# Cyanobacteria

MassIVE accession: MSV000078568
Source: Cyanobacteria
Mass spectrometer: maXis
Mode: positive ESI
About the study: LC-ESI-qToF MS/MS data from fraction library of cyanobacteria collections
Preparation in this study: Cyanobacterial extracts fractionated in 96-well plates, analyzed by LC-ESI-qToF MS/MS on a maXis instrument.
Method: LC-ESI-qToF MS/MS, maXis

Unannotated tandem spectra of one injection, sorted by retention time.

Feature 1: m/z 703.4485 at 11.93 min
Product m/z = 158.9648; 226.9499; 362.9204; 430.9088; 431.9017; 439.2052; 494.8148; 495.2589; 498.8923; 551.3232; 566.8828; 607.3816; 663.4489; 685.4283; 699.5193; 701.4110; 701.5677; 703.4471
Int. = 13; 23; 16; 85; 8; 19; 9; 100; 20; 42; 11; 21; 92; 9; 11; 59; 12; 9

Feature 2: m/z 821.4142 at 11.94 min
Product m/z = 151.1308; 157.1062; 161.1091; 162.1202; 211.0942; 226.9485; 246.1433; 255.1296; 391.2684; 437.1661; 568.7532; 665.8647; 685.4272; 685.7744; 686.4409; 687.4316; 818.5512; 819.5328
Int. = 10; 10; 14; 11; 9; 44; 8; 9; 8; 10; 9; 8; 100; 9; 41; 12; 11; 9

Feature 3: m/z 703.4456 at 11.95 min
Product m/z = 158.9603; 226.9514; 262.1764; 362.9223; 430.9111; 431.9194; 439.2002; 495.2609; 498.8944; 551.3272; 552.3361; 566.8796; 607.3840; 663.4483; 685.4230; 701.4028; 701.4965; 701.5594
Int. = 15; 55; 8; 30; 75; 8; 20; 56; 16; 20; 9; 19; 19; 100; 12; 69; 16; 10

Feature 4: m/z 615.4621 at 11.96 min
Product m/z = 222.1697; 264.1994; 352.8324; 354.1946; 379.9015; 409.1528; 450.9986; 451.2987; 502.4906; 503.3294; 503.5038; 533.4621; 543.7859; 575.4228; 585.4157; 612.3445; 613.4818; 613.5477
Int. = 49; 56; 51; 52; 52; 67; 73; 53; 49; 59; 55; 71; 56; 55; 53; 57; 67; 100

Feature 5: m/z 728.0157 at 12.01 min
Product m/z = 658.6049; 685.4342; 686.4381; 687.4432; 688.4361
Int. = 2; 100; 45; 12; 2

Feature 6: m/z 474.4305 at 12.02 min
Product m/z = 90.9725; 132.9889; 200.9580; 224.1165; 226.9501; 267.1056; 273.1443; 278.1472; 281.8239; 318.1985; 321.0665; 328.1307; 415.3360; 417.1024; 417.2162; 433.3340; 472.4845; 474.4306
Int. = 7; 9; 8; 7; 13; 7; 7; 8; 7; 7; 7; 13; 7; 11; 8; 7; 33; 100

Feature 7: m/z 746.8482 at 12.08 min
Product m/z = 158.9684; 183.0670; 184.8886; 192.1604; 226.9527; 409.2657; 423.3243; 472.9125; 527.3024; 532.4659; 709.3844; 710.3870; 711.3834; 744.4968; 744.5403; 744.6239; 744.8212; 746.8439
Int. = 16; 10; 9; 10; 23; 10; 10; 11; 10; 11; 100; 24; 12; 18; 19; 13; 18; 38

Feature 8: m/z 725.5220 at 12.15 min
Product m/z = 226.9509; 609.4394; 658.6113; 659.6165; 669.0245; 685.4336; 686.4367; 687.4424; 688.4417; 703.4330; 723.4823; 723.5667; 723.6469
Int. = 2; 2; 6; 4; 2; 100; 54; 12; 3; 2; 3; 2; 3

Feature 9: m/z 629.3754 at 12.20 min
Product m/z = 158.9622; 226.2554; 226.9525; 362.9323; 429.1313; 430.8911; 430.9199; 514.2813; 530.4663; 608.2708; 625.4187; 625.4937; 625.6335; 626.5667; 626.9527; 627.4994; 627.6299; 629.3781
Int. = 8; 6; 14; 13; 8; 8; 15; 6; 6; 8; 6; 8; 10; 9; 6; 10; 8; 100

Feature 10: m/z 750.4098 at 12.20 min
Product m/z = 146.1162; 202.8534; 226.9530; 352.2313; 377.3086; 474.1960; 685.4598; 686.4525; 706.7955; 709.3846; 710.3893; 711.3806; 712.3906; 713.3823; 746.8572; 747.5614; 747.8585; 748.8558
Int. = 9; 10; 14; 9; 10; 9; 22; 12; 10; 100; 59; 70; 18; 12; 23; 11; 23; 13

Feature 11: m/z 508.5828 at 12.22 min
Product m/z = 142.1620; 150.9804; 181.8319; 202.9971; 226.9523; 228.2437; 282.3313; 284.2921; 293.1297; 297.3685; 371.1610; 443.1409; 464.5480; 505.4122; 506.4172; 506.5306; 506.5689; 508.5780
Int. = 4; 4; 3; 3; 7; 5; 4; 6; 3; 4; 4; 3; 3; 4; 4; 4; 7; 100

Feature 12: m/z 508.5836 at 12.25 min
Product m/z = 191.1813; 226.9457; 256.2609; 256.2880; 257.2625; 284.3243; 285.1067; 302.1786; 306.9059; 318.7974; 322.6648; 337.0365; 342.2157; 381.4081; 471.3844; 472.3702; 504.7269; 508.5802
Int. = 7; 5; 6; 10; 5; 5; 6; 6; 5; 6; 7; 5; 4; 5; 6; 5; 5; 100

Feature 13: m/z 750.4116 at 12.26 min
Product m/z = 135.0020; 226.9533; 430.9156; 447.8957; 494.5648; 495.5578; 685.4379; 696.3740; 709.3787; 710.3894; 711.3804; 712.3788; 713.3508; 746.5251; 746.8502; 747.8435; 748.5087; 748.5646
Int. = 9; 26; 11; 13; 12; 10; 22; 11; 100; 64; 49; 18; 9; 11; 42; 40; 19; 12

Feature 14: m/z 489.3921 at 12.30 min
Product m/z = 90.9774; 158.9599; 160.0458; 216.9152; 226.9487; 233.1624; 251.1600; 252.1461; 252.1691; 277.1935; 359.1767; 420.8805; 441.2141; 444.4097; 447.3180; 486.4582; 486.5045; 489.3884
Int. = 9; 10; 13; 9; 8; 10; 47; 8; 14; 12; 10; 10; 10; 9; 9; 9; 10; 100

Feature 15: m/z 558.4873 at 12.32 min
Product m/z = 127.0353; 194.1141; 226.9533; 230.1159; 289.2097; 307.2704; 312.2903; 352.8962; 416.9195; 417.9849; 515.3970; 518.5079; 538.4988; 547.5150; 556.3335; 556.4673; 556.5732; 558.4811
Int. = 4; 4; 3; 3; 4; 3; 4; 3; 3; 4; 3; 3; 6; 4; 3; 5; 3; 100

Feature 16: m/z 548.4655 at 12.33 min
Product m/z = 221.1120; 238.0271; 243.9389; 268.3046; 270.2417; 271.2446; 294.9379; 298.2701; 299.2771; 326.3047; 327.3097; 341.1616; 533.0764; 545.3605; 545.5439; 546.3616; 546.4851; 548.4590
Int. = 7; 7; 7; 7; 56; 18; 8; 33; 15; 29; 7; 8; 7; 13; 11; 10; 8; 100

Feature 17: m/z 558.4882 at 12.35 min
Product m/z = 161.1105; 184.8175; 216.9364; 226.9504; 264.2644; 282.2740; 314.6990; 362.9215; 363.9422; 413.1103; 424.7325; 442.8724; 491.3525; 516.4942; 551.9805; 555.6412; 556.5181; 558.4832
Int. = 3; 3; 3; 2; 2; 2; 3; 2; 2; 2; 3; 3; 3; 2; 2; 3; 4; 100

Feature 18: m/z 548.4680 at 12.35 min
Product m/z = 148.0887; 188.9861; 226.9422; 253.1956; 270.2412; 270.2822; 271.2442; 298.2734; 326.3014; 329.3166; 346.1223; 408.8011; 428.6588; 545.3538; 546.3666; 546.4357; 546.4901; 548.4659
Int. = 5; 5; 5; 5; 63; 5; 9; 33; 26; 5; 5; 5; 7; 5; 11; 6; 13; 100

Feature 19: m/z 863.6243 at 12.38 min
Product m/z = 142.0482; 158.9630; 216.9288; 226.9525; 252.8826; 321.8687; 326.8836; 352.8988; 362.9239; 385.1964; 469.1969; 519.3650; 558.4194; 573.4858; 835.7247; 861.6082; 861.6915; 863.6238
Int. = 9; 8; 8; 14; 8; 7; 8; 7; 10; 7; 8; 8; 7; 7; 8; 7; 11; 100

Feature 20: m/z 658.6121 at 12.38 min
Product m/z = 96.9228; 153.0565; 191.0964; 200.9548; 221.1343; 236.1410; 249.1993; 254.2899; 333.2411; 346.2822; 357.2230; 371.3272; 382.9808; 439.2196; 524.4211; 655.5327; 656.5041; 658.6064
Int. = 9; 9; 8; 8; 8; 8; 8; 11; 7; 9; 10; 9; 8; 8; 11; 11; 8; 100

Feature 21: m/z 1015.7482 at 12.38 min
Product m/z = 158.9671; 201.0592; 226.9549; 240.1462; 335.2262; 336.2175; 362.9182; 409.1182; 522.5892; 527.2234; 576.5165; 684.4047; 703.5150; 704.5304; 770.8649; 947.4287; 983.7170; 1015.7476
Int. = 25; 11; 19; 11; 20; 9; 12; 10; 11; 9; 9; 10; 12; 9; 15; 13; 15; 100

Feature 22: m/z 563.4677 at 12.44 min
Product m/z = 158.9642; 226.9525; 227.9560; 244.0616; 282.3090; 294.9400; 362.9314; 430.9170; 498.8999; 523.5394; 560.3764; 560.5142; 560.5883; 561.3630; 561.4088; 561.4777; 561.5023; 563.4669
Int. = 13; 59; 7; 5; 5; 18; 55; 45; 9; 5; 11; 19; 6; 7; 10; 8; 13; 100

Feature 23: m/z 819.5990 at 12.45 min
Product m/z = 129.0683; 226.9472; 236.0563; 273.1446; 292.9620; 301.2089; 302.1423; 362.9143; 370.2326; 377.2587; 430.9123; 446.9048; 548.5556; 566.8898; 652.4489; 817.0643; 817.6154; 819.5981
Int. = 8; 10; 7; 8; 7; 7; 7; 7; 8; 8; 14; 11; 7; 8; 7; 8; 11; 100

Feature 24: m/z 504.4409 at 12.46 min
Product m/z = 108.0766; 122.0569; 136.1128; 207.0591; 256.2959; 264.2705; 270.2805; 296.9477; 320.8689; 348.3868; 362.9312; 371.1599; 437.2547; 463.3838; 501.3284; 502.4995; 502.8357; 504.4402
Int. = 17; 16; 16; 14; 13; 16; 16; 14; 14; 15; 15; 17; 16; 22; 21; 56; 17; 100

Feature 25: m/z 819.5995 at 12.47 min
Product m/z = 158.9630; 226.9502; 273.1394; 277.1658; 345.2301; 362.9265; 409.1084; 430.9171; 435.3061; 465.2291; 467.5201; 494.5578; 498.8940; 573.1797; 714.6170; 817.5761; 817.7358; 819.5916
Int. = 3; 5; 4; 3; 3; 5; 3; 3; 3; 2; 3; 3; 3; 3; 3; 4; 3; 100

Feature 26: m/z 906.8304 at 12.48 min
Product m/z = 158.9693; 226.9513; 227.9474; 228.9525; 261.0463; 339.2101; 362.9283; 430.9063; 498.9054; 538.2537; 563.4713; 587.4672; 634.8685; 702.8605; 770.8532; 779.5297; 903.5862; 904.5759
Int. = 6; 100; 7; 7; 8; 7; 12; 8; 15; 12; 10; 7; 19; 10; 17; 8; 11; 11

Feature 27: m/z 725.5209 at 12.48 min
Product m/z = 226.9479; 252.9642; 268.1168; 301.2034; 311.1918; 362.1215; 401.3140; 497.3144; 643.9212; 658.6213; 669.1439; 685.4349; 686.2937; 686.4388; 687.4359; 721.4597; 723.5221; 725.5143
Int. = 13; 7; 7; 10; 8; 8; 9; 7; 8; 9; 7; 100; 7; 57; 12; 7; 6; 9
